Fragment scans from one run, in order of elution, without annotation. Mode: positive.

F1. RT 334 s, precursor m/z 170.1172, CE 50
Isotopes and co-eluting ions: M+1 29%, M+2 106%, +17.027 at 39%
mz,intensity
71.4489,86
56.6530,68
55.0541,100
54.4481,86
49.0985,86

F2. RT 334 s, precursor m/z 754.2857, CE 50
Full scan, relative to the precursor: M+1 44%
mz,intensity
616.1715,100
557.1648,85
498.1536,67
433.7538,39
427.1337,42
384.0183,40
86.0828,35

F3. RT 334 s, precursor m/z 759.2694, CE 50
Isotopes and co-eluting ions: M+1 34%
mz,intensity
616.1773,100
557.1644,80
498.1502,68
497.1408,38
483.1221,10
226.1050,7

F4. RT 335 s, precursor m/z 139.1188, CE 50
mz,intensity
139.1199,4
92.1101,100
74.0866,18
47.0531,8

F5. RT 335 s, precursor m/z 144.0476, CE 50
mz,intensity
102.0550,11
84.0806,74
58.0650,100

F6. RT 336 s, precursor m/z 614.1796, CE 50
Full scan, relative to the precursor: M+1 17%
mz,intensity
614.1776,100
555.1654,85
496.1560,69
495.1483,52
481.1345,19
439.1247,11
213.7795,14

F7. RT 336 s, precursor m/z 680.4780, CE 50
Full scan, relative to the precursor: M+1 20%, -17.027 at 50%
mz,intensity
673.6235,78
176.8485,89
161.8083,72
83.0556,100

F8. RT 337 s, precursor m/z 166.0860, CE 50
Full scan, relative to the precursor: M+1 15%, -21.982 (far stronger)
mz,intensity
166.0845,53
133.4675,7
121.4800,7
120.0808,100
103.0541,9

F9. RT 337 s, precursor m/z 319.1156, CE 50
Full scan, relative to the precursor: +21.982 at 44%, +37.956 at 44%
mz,intensity
207.0397,100
85.2464,62
71.9837,64

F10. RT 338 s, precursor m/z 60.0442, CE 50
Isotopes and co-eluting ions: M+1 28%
mz,intensity
60.0443,100
43.0178,36
42.0337,2

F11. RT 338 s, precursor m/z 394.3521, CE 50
mz,intensity
394.3470,100
180.4938,51
145.1612,51
131.8159,49
95.2779,53
93.3828,49
91.7192,53
83.8329,49
82.5173,52
68.9444,53

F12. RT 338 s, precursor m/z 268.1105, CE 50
mz,intensity
220.8290,15
136.0614,100
122.0715,24
70.0954,18

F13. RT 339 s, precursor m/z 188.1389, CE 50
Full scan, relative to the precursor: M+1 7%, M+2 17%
mz,intensity
87.9267,100
84.0831,97

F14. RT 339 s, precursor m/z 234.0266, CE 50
mz,intensity
158.9895,83
157.8692,76
150.7746,70
146.0610,100
73.8199,68
69.8044,87

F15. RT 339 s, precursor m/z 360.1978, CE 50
mz,intensity
257.9514,35
196.9621,33
192.1488,35
91.0543,100
75.0481,35

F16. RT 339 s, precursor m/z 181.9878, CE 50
mz,intensity
108.7290,87
96.9722,100
91.2741,90

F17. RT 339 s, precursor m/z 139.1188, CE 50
mz,intensity
139.1205,4
92.1101,100
74.0865,17
47.0531,10

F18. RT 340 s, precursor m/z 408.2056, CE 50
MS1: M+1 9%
mz,intensity
208.1372,71
146.3249,74
122.0710,100
89.4779,63
88.5226,79
78.6497,64
76.1578,70
70.6946,69
61.3701,59

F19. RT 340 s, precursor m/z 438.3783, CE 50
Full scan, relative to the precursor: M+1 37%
mz,intensity
245.3999,97
158.9801,79
119.2577,82
118.5981,95
104.1877,86
88.5397,84
74.6893,93
60.7834,100
50.9933,83

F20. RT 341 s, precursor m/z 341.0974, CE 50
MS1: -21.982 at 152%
mz,intensity
181.1893,87
156.8401,86
154.1227,100
77.9881,85

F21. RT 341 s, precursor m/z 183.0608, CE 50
mz,intensity
150.7061,71
118.3524,82
105.2571,70
94.8048,100
57.5160,69
51.2254,78
44.5926,80

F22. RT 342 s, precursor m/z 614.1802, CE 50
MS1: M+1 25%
mz,intensity
614.1781,100
555.1657,65
496.1563,77
495.1432,30
210.7879,15

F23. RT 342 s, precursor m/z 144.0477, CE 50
mz,intensity
102.0548,11
84.0806,75
58.0650,100

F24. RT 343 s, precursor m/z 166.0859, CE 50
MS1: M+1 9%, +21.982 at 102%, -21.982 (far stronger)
mz,intensity
166.0843,76
120.0806,100
103.0544,11
81.0245,8
76.9798,8

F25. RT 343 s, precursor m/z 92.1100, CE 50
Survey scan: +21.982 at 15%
mz,intensity
92.1100,100
74.0864,53
47.0530,66
44.0486,14

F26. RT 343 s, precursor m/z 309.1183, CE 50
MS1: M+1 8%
mz,intensity
188.0547,19
166.0842,16
122.0716,100
59.0493,35

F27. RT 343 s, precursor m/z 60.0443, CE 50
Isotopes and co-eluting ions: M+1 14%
mz,intensity
60.0443,100
43.0178,36
42.0338,2

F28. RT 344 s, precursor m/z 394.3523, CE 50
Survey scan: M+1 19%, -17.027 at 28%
mz,intensity
104.9876,66
97.5583,100
91.1571,64
89.0602,90
81.5178,69
69.5885,62
57.2530,81

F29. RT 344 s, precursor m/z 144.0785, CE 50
mz,intensity
144.0784,8
102.0548,11
84.0806,78
58.0650,100

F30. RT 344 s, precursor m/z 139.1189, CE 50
mz,intensity
139.1227,13
92.1101,100
74.0866,15
47.0531,11

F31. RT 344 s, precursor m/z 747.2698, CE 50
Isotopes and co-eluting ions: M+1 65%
mz,intensity
557.1596,100
497.1413,80
412.8187,55
263.2737,56

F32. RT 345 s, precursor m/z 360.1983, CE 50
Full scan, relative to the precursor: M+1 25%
mz,intensity
301.9325,36
91.0544,100
84.0446,47

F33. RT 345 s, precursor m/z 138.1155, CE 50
mz,intensity
92.1103,42
91.1070,100
44.0444,34

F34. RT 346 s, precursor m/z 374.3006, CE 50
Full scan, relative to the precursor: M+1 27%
mz,intensity
329.0554,81
309.4578,83
197.1680,89
114.4551,100
101.2232,97

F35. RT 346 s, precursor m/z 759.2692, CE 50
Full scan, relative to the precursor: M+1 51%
mz,intensity
742.7852,12
616.1749,100
557.1619,81
498.1511,47
497.1419,36
455.0296,11
316.2182,11

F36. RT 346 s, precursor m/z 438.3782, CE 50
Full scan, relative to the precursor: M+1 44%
mz,intensity
194.2449,72
89.0598,100
83.1284,63
82.7962,63
80.3077,62
64.7504,57
61.0191,56
55.7234,66

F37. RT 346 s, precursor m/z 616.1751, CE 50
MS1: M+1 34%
mz,intensity
616.1754,100
557.1624,86
498.1498,89
497.1409,51
496.1379,4
483.1264,15
482.1206,12
481.1080,4
468.0998,7

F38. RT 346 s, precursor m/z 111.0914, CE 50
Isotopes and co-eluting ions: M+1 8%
mz,intensity
111.0915,100
70.0651,17

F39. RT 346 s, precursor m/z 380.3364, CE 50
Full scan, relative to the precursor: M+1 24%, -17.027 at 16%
mz,intensity
140.6239,91
109.8088,86
89.0601,100
78.9662,82
66.1941,87

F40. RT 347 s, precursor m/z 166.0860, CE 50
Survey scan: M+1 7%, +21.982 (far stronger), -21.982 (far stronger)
mz,intensity
166.0842,54
120.0807,100
95.1398,9
44.5612,9

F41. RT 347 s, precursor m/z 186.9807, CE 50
mz,intensity
179.2780,63
127.1132,63
119.9751,100
101.8186,67

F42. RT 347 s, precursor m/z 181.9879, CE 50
mz,intensity
129.6293,59
115.3528,56
112.9671,86
97.6443,62
96.9722,100
77.5119,67
54.8234,74
49.2148,69

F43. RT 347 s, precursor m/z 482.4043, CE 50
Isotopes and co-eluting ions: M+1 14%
mz,intensity
332.6734,68
96.5214,73
89.0595,100
59.0724,68

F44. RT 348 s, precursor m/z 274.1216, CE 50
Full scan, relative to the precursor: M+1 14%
mz,intensity
264.6795,71
249.0400,59
203.8602,55
139.0330,100
113.4262,63
80.5530,57
50.5840,52

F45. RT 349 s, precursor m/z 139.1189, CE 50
mz,intensity
139.1228,62
121.0394,7
98.0962,6
92.1100,100
74.0866,11
47.0532,10

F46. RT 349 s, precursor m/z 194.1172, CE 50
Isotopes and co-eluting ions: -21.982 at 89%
mz,intensity
194.1177,37
135.0440,100
107.0492,25
75.1025,8
58.0651,20

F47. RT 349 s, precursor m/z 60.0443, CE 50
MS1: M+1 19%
mz,intensity
60.0443,100
43.0178,35
42.0337,2

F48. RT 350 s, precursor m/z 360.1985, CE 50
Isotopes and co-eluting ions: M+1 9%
mz,intensity
301.7712,28
91.0543,100
58.0650,25

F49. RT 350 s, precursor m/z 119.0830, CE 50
mz,intensity
60.0762,100
60.0704,14
59.0729,61
59.0685,46
58.0650,35

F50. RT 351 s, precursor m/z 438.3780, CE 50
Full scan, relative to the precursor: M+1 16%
mz,intensity
229.0607,100
228.5392,86
114.6512,73
89.0597,87
77.6776,82
72.8939,77

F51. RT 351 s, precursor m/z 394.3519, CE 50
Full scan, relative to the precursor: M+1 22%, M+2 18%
mz,intensity
232.8463,71
196.2533,69
110.9146,99
89.0595,100

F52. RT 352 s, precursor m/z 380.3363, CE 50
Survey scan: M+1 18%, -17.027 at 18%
mz,intensity
134.2198,99
106.9595,93
95.4796,89
89.0596,100
76.2910,86
75.2556,80
57.9779,83

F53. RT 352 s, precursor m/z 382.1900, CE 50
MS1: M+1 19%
mz,intensity
138.5400,54
122.0709,100
108.6052,48
86.9904,59
50.1276,46

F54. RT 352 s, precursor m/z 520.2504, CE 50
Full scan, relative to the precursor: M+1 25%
mz,intensity
216.7757,90
192.2743,89
82.4356,100
64.7616,93
60.3615,79
59.2533,94

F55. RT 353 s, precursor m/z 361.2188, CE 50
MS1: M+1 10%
mz,intensity
101.0714,63
88.0832,38
84.0443,100
68.9906,44

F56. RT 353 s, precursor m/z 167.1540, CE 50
mz,intensity
167.1547,100
125.1181,32
88.8432,30
84.9595,41

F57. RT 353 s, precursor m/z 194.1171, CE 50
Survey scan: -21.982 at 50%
mz,intensity
194.1166,59
135.0439,100
107.0495,15
58.0652,34

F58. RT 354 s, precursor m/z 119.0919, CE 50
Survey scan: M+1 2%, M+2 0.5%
mz,intensity
119.0897,100
60.0762,13
59.0729,9
59.0685,6
58.0650,4

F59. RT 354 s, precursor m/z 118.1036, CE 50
mz,intensity
59.0729,100
58.0650,47

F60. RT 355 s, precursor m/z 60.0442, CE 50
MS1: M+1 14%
mz,intensity
60.0443,100
43.0178,37
42.0336,2

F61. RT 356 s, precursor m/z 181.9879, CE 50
mz,intensity
84.3094,92
60.4173,100
46.4146,89
43.4535,100

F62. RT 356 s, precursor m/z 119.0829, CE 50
mz,intensity
60.0762,100
60.0704,14
59.0729,73
59.0685,48
58.0651,35

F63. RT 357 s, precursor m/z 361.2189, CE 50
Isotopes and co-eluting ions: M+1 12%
mz,intensity
347.1589,55
129.0661,41
86.0562,46
84.0444,100
69.8938,49

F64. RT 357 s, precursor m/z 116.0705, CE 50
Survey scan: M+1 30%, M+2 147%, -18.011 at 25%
mz,intensity
116.0709,32
101.7071,7
98.0963,8
70.0651,100
66.6556,7
50.1801,8
43.7733,8
42.8227,7

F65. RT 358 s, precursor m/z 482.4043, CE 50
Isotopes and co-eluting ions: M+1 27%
mz,intensity
440.2272,49
320.0233,44
264.7225,38
238.2040,43
161.1354,41
139.0847,44
101.9546,46
89.0600,100
81.1094,43
67.0585,36

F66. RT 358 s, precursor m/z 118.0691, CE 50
mz,intensity
59.0729,100
58.0650,46

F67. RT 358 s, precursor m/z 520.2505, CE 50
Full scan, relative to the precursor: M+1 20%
mz,intensity
400.8442,91
317.8893,98
297.5523,89
198.2593,100
162.9754,82
159.6454,94
139.7634,90

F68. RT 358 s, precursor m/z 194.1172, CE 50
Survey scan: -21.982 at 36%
mz,intensity
194.1172,61
135.0440,100
107.0493,25
58.0652,25
47.0196,8

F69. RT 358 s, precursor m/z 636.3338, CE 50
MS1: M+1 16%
mz,intensity
235.1544,64
220.1075,100
136.0868,43
98.0963,47

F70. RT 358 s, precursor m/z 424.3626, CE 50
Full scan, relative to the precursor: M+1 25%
mz,intensity
378.6276,96
234.7259,78
148.4665,78
141.7448,78
125.2930,76
110.2691,91
94.0153,88
79.1628,79
63.4143,81
51.9999,100

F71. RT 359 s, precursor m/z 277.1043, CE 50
mz,intensity
222.5596,92
173.7626,89
114.4408,81
65.5362,98
64.8504,85
58.0564,83
56.6988,100
55.1979,78
54.3974,87

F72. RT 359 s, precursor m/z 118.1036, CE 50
mz,intensity
59.0729,100
58.0650,46

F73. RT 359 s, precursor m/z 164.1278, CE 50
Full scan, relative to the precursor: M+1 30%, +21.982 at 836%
mz,intensity
164.1288,100
152.0789,46
141.1257,48
95.6478,42
84.8417,49
54.3448,51

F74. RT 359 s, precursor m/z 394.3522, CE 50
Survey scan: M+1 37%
mz,intensity
232.4624,92
159.9513,97
129.6416,87
89.0592,100
60.3615,95

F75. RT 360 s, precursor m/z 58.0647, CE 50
mz,intensity
43.0178,100
42.0337,7

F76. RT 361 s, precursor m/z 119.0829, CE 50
mz,intensity
60.0762,100
59.0729,71
59.0685,46
58.0651,34

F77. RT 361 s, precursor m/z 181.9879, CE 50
mz,intensity
117.9742,68
117.3808,63
96.9721,100
66.8487,56
55.9455,77

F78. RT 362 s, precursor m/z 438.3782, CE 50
mz,intensity
211.8845,86
139.1488,88
139.0367,80
139.0228,100

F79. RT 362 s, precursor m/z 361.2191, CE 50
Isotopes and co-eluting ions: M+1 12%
mz,intensity
291.7210,75
167.1675,69
84.0442,100

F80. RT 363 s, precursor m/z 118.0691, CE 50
mz,intensity
59.0729,100
58.0650,46

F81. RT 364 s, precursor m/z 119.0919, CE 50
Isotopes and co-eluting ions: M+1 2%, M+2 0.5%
mz,intensity
119.0898,100
60.0762,12
60.0704,2
59.0729,9
59.0685,5
58.0650,4

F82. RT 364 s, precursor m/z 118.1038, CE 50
mz,intensity
59.0728,100
58.0650,48

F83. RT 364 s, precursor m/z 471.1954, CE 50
mz,intensity
442.8353,95
414.0736,100
390.0124,99
348.1231,92
78.0337,89

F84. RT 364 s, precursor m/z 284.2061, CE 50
mz,intensity
175.6515,82
54.4699,100

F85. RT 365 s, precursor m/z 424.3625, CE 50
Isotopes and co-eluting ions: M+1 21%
mz,intensity
127.0329,91
115.0297,94
107.8699,92
76.8492,89
56.7422,95
55.2546,100

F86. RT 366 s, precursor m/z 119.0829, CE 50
mz,intensity
60.0762,100
59.0729,73
59.0685,46
58.0651,35

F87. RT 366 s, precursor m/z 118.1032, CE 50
mz,intensity
59.0729,100
58.0650,48

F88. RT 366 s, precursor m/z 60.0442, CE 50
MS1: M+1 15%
mz,intensity
60.0443,100
43.0178,35
42.0337,2

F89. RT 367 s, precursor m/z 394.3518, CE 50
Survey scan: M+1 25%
mz,intensity
254.4679,87
95.8064,100
74.6228,95

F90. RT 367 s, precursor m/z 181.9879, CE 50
mz,intensity
138.9426,70
73.2470,74
73.1586,80
68.5841,80
58.3105,86
55.9453,100

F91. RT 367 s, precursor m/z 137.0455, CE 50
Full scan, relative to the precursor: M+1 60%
mz,intensity
137.0457,100
112.4970,5
77.6355,6
73.1038,7
69.4144,7
66.7656,5
66.1544,7
49.4238,6

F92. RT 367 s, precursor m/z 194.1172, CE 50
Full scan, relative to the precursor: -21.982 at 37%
mz,intensity
194.1177,57
135.0439,100
107.0492,22
58.0653,23

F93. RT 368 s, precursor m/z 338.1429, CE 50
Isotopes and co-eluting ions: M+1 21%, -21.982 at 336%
mz,intensity
338.1431,100
106.1952,49

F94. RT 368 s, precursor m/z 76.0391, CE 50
mz,intensity
76.0392,96
46.8378,100

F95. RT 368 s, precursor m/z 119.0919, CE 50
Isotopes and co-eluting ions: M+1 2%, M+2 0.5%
mz,intensity
119.0897,100
60.0762,13
59.0729,10
59.0685,6
58.0650,4

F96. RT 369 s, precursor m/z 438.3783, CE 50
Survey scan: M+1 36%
mz,intensity
340.4717,41
180.5961,46
144.7857,43
132.7794,50
89.0597,100
70.2442,46
59.5921,54

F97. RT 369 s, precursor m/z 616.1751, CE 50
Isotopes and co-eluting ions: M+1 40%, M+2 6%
mz,intensity
616.1761,100
557.1625,86
498.1496,83
497.1422,48
496.1346,5
483.1272,13
482.1184,9
468.1015,8

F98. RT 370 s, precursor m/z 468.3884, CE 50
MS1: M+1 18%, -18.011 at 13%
mz,intensity
160.0466,100
75.4465,87
51.5924,98

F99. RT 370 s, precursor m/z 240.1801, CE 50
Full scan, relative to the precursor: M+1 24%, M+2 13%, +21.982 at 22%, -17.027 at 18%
mz,intensity
223.1421,93
62.4466,92
58.0653,100
54.5005,94

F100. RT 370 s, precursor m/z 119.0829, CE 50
mz,intensity
60.0762,100
60.0703,13
59.0729,72
59.0685,44
58.0650,41

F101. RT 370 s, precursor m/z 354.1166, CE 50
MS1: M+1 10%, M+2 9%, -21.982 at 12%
mz,intensity
114.5438,90
79.1687,87
73.2011,83
71.8114,100
60.0954,85
59.7730,92
55.3541,83
50.6826,74

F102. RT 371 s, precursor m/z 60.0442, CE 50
mz,intensity
60.0443,100
43.0290,20
43.0178,38
42.0338,3

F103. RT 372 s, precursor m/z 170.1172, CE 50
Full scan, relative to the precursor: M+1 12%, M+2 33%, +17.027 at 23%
mz,intensity
170.1189,100
97.5203,46
52.1965,44

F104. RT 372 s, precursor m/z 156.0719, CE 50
mz,intensity
156.0721,9
138.0486,30
109.0633,49
107.0655,14
91.0397,10
78.0671,6
77.0273,7
63.0173,60
60.0565,100

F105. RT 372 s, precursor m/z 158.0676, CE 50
mz,intensity
146.2610,33
123.5221,37
111.0597,55
65.0132,56
61.8623,41
61.4848,41
60.0566,100
47.6063,42

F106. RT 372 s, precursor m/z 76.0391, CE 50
mz,intensity
76.0396,100
59.0280,78

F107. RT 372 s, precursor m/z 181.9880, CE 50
mz,intensity
96.9718,100
93.5814,82
78.7057,70

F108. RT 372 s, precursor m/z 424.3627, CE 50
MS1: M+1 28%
mz,intensity
297.1461,100
163.6038,91
111.4925,91
110.2748,100
60.1800,99

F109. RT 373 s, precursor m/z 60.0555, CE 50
mz,intensity
60.0555,100
43.0290,15
43.0178,26
42.0338,1

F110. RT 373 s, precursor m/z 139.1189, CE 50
mz,intensity
124.0996,12
121.0397,26
111.0921,18
107.8659,10
99.0385,10
98.0962,19
92.1102,100
74.0863,14
47.0533,13

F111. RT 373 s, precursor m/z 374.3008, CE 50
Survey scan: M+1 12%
mz,intensity
321.2095,95
198.6358,84
138.4505,88
98.8269,98
92.5469,99
76.4271,100
64.9271,99
63.2122,92

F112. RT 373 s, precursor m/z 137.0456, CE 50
mz,intensity
137.0459,100
110.0345,11
94.0405,10
41.9430,8

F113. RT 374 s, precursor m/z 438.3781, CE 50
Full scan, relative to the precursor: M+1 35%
mz,intensity
205.8430,52
101.1244,50
94.0940,44
89.0597,100

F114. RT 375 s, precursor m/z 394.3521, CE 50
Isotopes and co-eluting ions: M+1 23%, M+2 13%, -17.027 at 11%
mz,intensity
261.4682,100
138.4683,93
97.9670,77
95.5544,75
66.5040,87
53.9534,85

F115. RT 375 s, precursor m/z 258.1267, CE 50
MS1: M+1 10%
mz,intensity
155.0850,28
141.0480,100
126.0247,37
71.9198,31

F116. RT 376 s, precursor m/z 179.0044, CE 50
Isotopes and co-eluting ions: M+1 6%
mz,intensity
179.0047,100
144.1631,8
119.9914,72
104.9681,16

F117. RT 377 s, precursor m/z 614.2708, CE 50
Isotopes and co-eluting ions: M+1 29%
mz,intensity
555.1661,63
496.1564,100
495.1488,75

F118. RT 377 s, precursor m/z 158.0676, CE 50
mz,intensity
111.0593,54
96.5411,23
65.0130,39
60.0566,100
58.8036,22
47.3921,22
41.4773,24

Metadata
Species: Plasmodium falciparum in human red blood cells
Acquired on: Thermo Orbitrap Exploris 240
Sample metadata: time: 8 h; health: infected; dose: 41 µM; material: red blood cells; strain: PfD7-GFP; chromatography: HILIC; Atlantis Premier BEH Z-HILIC (100 x 2.1mm, 1.7um)
Study: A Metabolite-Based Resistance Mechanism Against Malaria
